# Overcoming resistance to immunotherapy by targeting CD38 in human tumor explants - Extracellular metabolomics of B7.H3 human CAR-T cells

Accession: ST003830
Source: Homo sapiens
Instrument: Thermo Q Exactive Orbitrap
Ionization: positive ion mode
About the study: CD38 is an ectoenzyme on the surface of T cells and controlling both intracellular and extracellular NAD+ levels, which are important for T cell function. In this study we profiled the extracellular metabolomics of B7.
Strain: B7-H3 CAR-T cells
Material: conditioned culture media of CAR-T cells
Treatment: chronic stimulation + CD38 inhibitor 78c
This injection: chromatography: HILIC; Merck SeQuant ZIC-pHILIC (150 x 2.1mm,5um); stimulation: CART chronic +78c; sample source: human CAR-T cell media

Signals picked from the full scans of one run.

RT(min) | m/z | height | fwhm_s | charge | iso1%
9.57 | 245.077 | 5.9e5 | 16 | - | -
9.57 | 234.109 | 5.7e5 | 13 | - | -
9.57 | 261.000 | 4.9e5 | 8 | - | -
9.57 | 307.104 | 4.1e5 | 12 | - | -
9.57 | 312.155 | 3.5e5 | 13 | - | -
9.59 | 210.088 | 1.8e6 | 14 | - | -
9.59 | 87.044 | 1.8e6 | 10 | - | -
9.59 | 950.708 | 3.8e5 | 20 | - | -
9.61 | 126.055 | 1.7e6 | 26 | - | -
9.61 | 365.198 | 1.1e6 | 13 | 2 | 36
9.61 | 330.123 | 5.6e5 | 13 | - | -
9.61 | 204.111 | 4.6e5 | 12 | - | -
9.62 | 249.096 | 1.5e6 | 10 | - | -
9.62 | 120.045 | 1.5e6 | 12 | - | -
9.62 | 164.067 | 6.0e5 | 74 | - | -
9.62 | 213.087 | 5.1e5 | 22 | - | -
9.62 | 869.370 | 4.5e5 | 15 | - | -
9.62 | 224.103 | 3.6e5 | 18 | - | -
9.64 | 76.039 | 3.2e6 | 3 | - | -
9.64 | 267.098 | 2.6e6 | 10 | - | -
9.64 | 229.082 | 8.5e5 | 10 | - | -
9.64 | 127.039 | 4.6e5 | 15 | - | -
9.64 | 312.068 | 3.7e5 | 14 | - | -
9.66 | 148.097 | 7.8e5 | 13 | - | -
9.66 | 206.114 | 5.3e5 | 15 | - | -
9.66 | 326.108 | 4.9e5 | 9 | - | -
9.66 | 156.084 | 4.2e5 | 6 | - | -
9.66 | 162.069 | 3.6e5 | 8 | - | -
9.66 | 168.066 | 3.6e5 | 40 | - | -
9.68 | 364.122 | 1.3e6 | 9 | - | -
9.68 | 342.140 | 1.3e6 | 8 | - | -
9.68 | 219.098 | 1.0e6 | 13 | - | -
9.68 | 324.068 | 9.9e5 | 15 | - | -
9.68 | 213.048 | 4.8e5 | 14 | - | -
9.68 | 188.056 | 4.5e5 | 14 | - | -
9.68 | 301.151 | 4.4e5 | 22 | - | -
9.68 | 339.103 | 4.0e5 | 20 | - | -
9.68 | 289.080 | 3.6e5 | 12 | - | -
9.70 | 302.098 | 1.2e6 | 15 | 1 | 16
9.70 | 268.093 | 8.0e5 | 10 | - | -
9.70 | 156.070 | 6.1e5 | 10 | - | -
9.70 | 391.174 | 5.2e5 | 12 | - | -
9.70 | 317.145 | 5.1e5 | 15 | - | -
9.70 | 145.050 | 4.9e5 | 22 | - | -
9.70 | 117.066 | 4.1e5 | 14 | - | -
9.70 | 200.056 | 3.8e5 | 20 | - | -
9.70 | 214.071 | 3.7e5 | 21 | - | -
9.72 | 133.105 | 1.0e6 | 69 | - | -
9.72 | 146.165 | 1.0e6 | 14 | - | -
9.72 | 111.075 | 9.1e5 | 22 | - | -
9.72 | 217.082 | 6.4e5 | 23 | - | -
9.72 | 158.081 | 6.3e5 | 39 | - | -
9.72 | 156.084 | 6.3e5 | 15 | - | -
9.72 | 139.050 | 5.3e5 | 12 | - | -
9.72 | 115.075 | 4.2e5 | 53 | - | -
9.74 | 150.076 | 1.6e6 | 8 | - | -
9.74 | 175.119 | 1.5e6 | 15 | - | -
9.74 | 384.115 | 1.2e6 | 12 | - | -
9.74 | 154.098 | 1.1e6 | 36 | - | -
9.74 | 150.014 | 6.5e5 | 9 | - | -
9.74 | 184.027 | 5.4e5 | 6 | - | -
9.74 | 399.145 | 5.1e5 | 10 | - | -
9.74 | 142.098 | 4.1e5 | 20 | - | -
9.74 | 227.103 | 3.9e5 | 44 | - | -
9.74 | 174.087 | 3.6e5 | 31 | - | -
9.76 | 305.146 | 3.2e6 | 12 | 1 | 11
9.76 | 110.057 | 2.9e6 | 9 | - | -
9.76 | 365.106 | 1.7e6 | 23 | 1 | 16
9.76 | 311.095 | 1.0e6 | 16 | - | -
9.76 | 243.074 | 6.2e5 | 13 | - | -
9.76 | 252.108 | 5.8e5 | 14 | - | -
9.76 | 178.071 | 5.7e5 | 23 | - | -
9.76 | 107.047 | 4.0e5 | 9 | - | -
9.78 | 235.129 | 2.5e6 | 10 | - | -
9.78 | 216.063 | 2.0e6 | 10 | - | -
9.78 | 315.154 | 1.0e6 | 13 | - | -
9.78 | 300.130 | 5.6e5 | 13 | - | -
9.78 | 79.043 | 5.2e5 | 10 | - | -
9.80 | 148.052 | 1.3e6 | 13 | - | -
9.80 | 224.067 | 9.5e5 | 9 | - | -
9.80 | 238.045 | 5.0e5 | 8 | - | -
9.82 | 148.054 | 2.8e6 | 7 | - | -
9.82 | 152.035 | 1.0e6 | 22 | - | -
9.82 | 912.598 | 5.6e5 | 9 | - | -
9.82 | 246.156 | 4.3e5 | 30 | - | -
9.84 | 148.065 | 2.7e6 | 11 | - | -
9.84 | 164.092 | 1.7e6 | 14 | - | -
9.84 | 184.080 | 7.4e5 | 13 | - | -
9.84 | 257.077 | 7.0e5 | 18 | - | -
9.84 | 353.119 | 5.9e5 | 17 | - | -
9.84 | 89.055 | 5.0e5 | 11 | - | -
9.84 | 361.059 | 4.7e5 | 10 | - | -
9.84 | 172.061 | 4.0e5 | 43 | - | -
9.86 | 131.034 | 1.4e6 | 12 | - | -
9.86 | 391.183 | 5.0e5 | 11 | - | -
9.86 | 302.135 | 4.0e5 | 21 | - | -
9.87 | 130.045 | 1.5e6 | 10 | - | -
9.87 | 85.028 | 7.8e5 | 11 | - | -
9.87 | 130.057 | 7.2e5 | 13 | - | -
9.87 | 153.071 | 6.2e5 | 13 | - | -
9.87 | 321.018 | 4.6e5 | 9 | - | -
9.89 | 149.058 | 2.2e6 | 13 | - | -
9.89 | 214.059 | 1.7e6 | 12 | - | -
9.89 | 130.046 | 1.2e6 | 7 | - | -
9.89 | 125.000 | 9.7e5 | 9 | - | -
9.89 | 170.042 | 8.7e5 | 12 | - | -
9.89 | 70.065 | 8.6e5 | 13 | - | -
9.89 | 130.098 | 7.9e5 | 23 | - | -
9.89 | 158.093 | 6.2e5 | 15 | - | -
9.89 | 172.080 | 5.6e5 | 13 | - | -
9.89 | 160.074 | 5.6e5 | 14 | - | -
9.89 | 130.090 | 4.7e5 | 11 | - | -
9.89 | 339.065 | 4.3e5 | 9 | - | -
9.91 | 192.024 | 2.2e6 | 13 | - | -
9.91 | 115.087 | 1.8e6 | 13 | - | -
9.91 | 206.055 | 1.6e6 | 12 | - | -
9.91 | 269.026 | 1.4e6 | 13 | - | -
9.91 | 114.055 | 1.3e6 | 16 | - | -
9.91 | 177.101 | 1.0e6 | 13 | - | -
9.91 | 212.005 | 1.0e6 | 12 | - | -
9.91 | 299.037 | 9.8e5 | 13 | - | -
9.91 | 317.083 | 7.9e5 | 13 | - | -
9.91 | 154.050 | 6.8e5 | 13 | - | -
9.91 | 148.014 | 6.5e5 | 10 | - | -
9.91 | 215.114 | 6.1e5 | 11 | - | -
9.91 | 340.028 | 5.5e5 | 15 | - | -
9.91 | 133.097 | 5.3e5 | 14 | - | -
9.91 | 107.065 | 4.9e5 | 11 | - | -
9.91 | 375.151 | 4.1e5 | 26 | - | -
9.93 | 249.144 | 2.3e6 | 13 | 1 | 12
9.93 | 124.087 | 1.5e6 | 133 | - | -
9.93 | 148.012 | 1.0e6 | 14 | - | -
9.93 | 200.103 | 1.0e6 | 12 | - | -
9.93 | 194.085 | 9.9e5 | 46 | - | -
9.93 | 256.093 | 6.8e5 | 38 | - | -
9.93 | 185.071 | 6.3e5 | 13 | - | -
9.93 | 226.038 | 5.2e5 | 13 | - | -
9.93 | 142.050 | 4.5e5 | 23 | - | -
9.93 | 172.116 | 4.4e5 | 78 | - | -
9.93 | 171.149 | 3.9e5 | 96 | - | -
9.93 | 80.050 | 3.6e5 | 13 | - | -
9.93 | 239.103 | 3.6e5 | 33 | - | -
9.95 | 319.161 | 2.2e6 | 14 | 1 | 11
9.95 | 332.193 | 9.0e5 | 12 | - | -
9.95 | 141.066 | 5.9e5 | 17 | - | -
9.95 | 263.124 | 4.5e5 | 25 | - | -
9.97 | 241.130 | 2.3e6 | 15 | - | -
9.97 | 271.140 | 8.5e5 | 16 | - | -
10.01 | 218.114 | 6.9e5 | 10 | - | -
10.03 | 259.140 | 1.9e6 | 17 | 1 | 16
10.05 | 285.119 | 1.7e6 | 14 | - | -
10.05 | 279.119 | 3.9e5 | 10 | - | -
10.07 | 139.055 | 3.4e6 | 9 | - | -
10.07 | 238.092 | 2.5e6 | 12 | 1 | 9
10.07 | 177.062 | 2.2e6 | 8 | - | -
10.07 | 74.024 | 2.1e6 | 9 | - | -
10.07 | 202.071 | 1.4e6 | 12 | - | -
10.07 | 215.018 | 1.4e6 | 8 | - | -
10.07 | 178.009 | 1.3e6 | 12 | - | -
10.07 | 273.003 | 1.1e6 | 13 | - | -
10.07 | 275.087 | 9.2e5 | 14 | - | -
10.07 | 157.061 | 7.9e5 | 9 | - | -
10.07 | 356.155 | 7.2e5 | 39 | - | -
10.07 | 252.134 | 6.9e5 | 14 | - | -
10.07 | 329.062 | 6.8e5 | 15 | - | -
10.07 | 280.102 | 4.3e5 | 35 | - | -
10.07 | 289.052 | 4.1e5 | 7 | - | -
10.07 | 327.076 | 4.1e5 | 9 | - | -
10.07 | 855.623 | 4.0e5 | 12 | - | -
10.07 | 307.685 | 4.0e5 | 16 | 2 | 52
10.07 | 92.047 | 3.8e5 | 6 | - | -
10.09 | 230.114 | 1.1e6 | 21 | - | -
10.09 | 260.074 | 8.8e5 | 14 | - | -
10.09 | 218.150 | 6.0e5 | 10 | - | -
10.09 | 218.102 | 5.0e5 | 16 | - | -
10.09 | 212.064 | 3.8e5 | 12 | - | -
10.12 | 273.119 | 1.8e6 | 20 | 1 | 12
10.12 | 321.093 | 1.7e6 | 13 | - | -
10.12 | 201.087 | 6.6e5 | 12 | - | -
10.14 | 204.098 | 4.7e5 | 15 | - | -
10.16 | 144.982 | 9.5e5 | 70 | - | -
10.16 | 271.104 | 9.3e5 | 13 | - | -
10.16 | 202.180 | 5.1e5 | 111 | - | -
10.16 | 172.097 | 3.8e5 | 27 | - | -
10.18 | 228.196 | 8.4e5 | 151 | - | -
10.18 | 287.110 | 8.0e5 | 12 | - | -
10.18 | 273.130 | 5.4e5 | 13 | - | -
10.20 | 234.108 | 2.5e6 | 15 | 1 | 8
10.20 | 130.159 | 1.7e6 | 115 | - | -
10.20 | 88.076 | 1.2e6 | 74 | - | -
10.20 | 335.156 | 1.1e6 | 16 | 1 | 15
10.20 | 324.059 | 1.1e6 | 16 | - | -
10.20 | 148.072 | 8.0e5 | 9 | - | -
10.20 | 172.072 | 7.1e5 | 12 | - | -
10.20 | 74.097 | 6.0e5 | 44 | - | -
10.20 | 164.056 | 4.9e5 | 32 | - | -
10.20 | 332.095 | 3.8e5 | 12 | - | -
10.20 | 299.135 | 3.5e5 | 12 | - | -
10.22 | 292.103 | 2.9e6 | 14 | 1 | 14
10.22 | 250.092 | 2.1e6 | 15 | 1 | 13
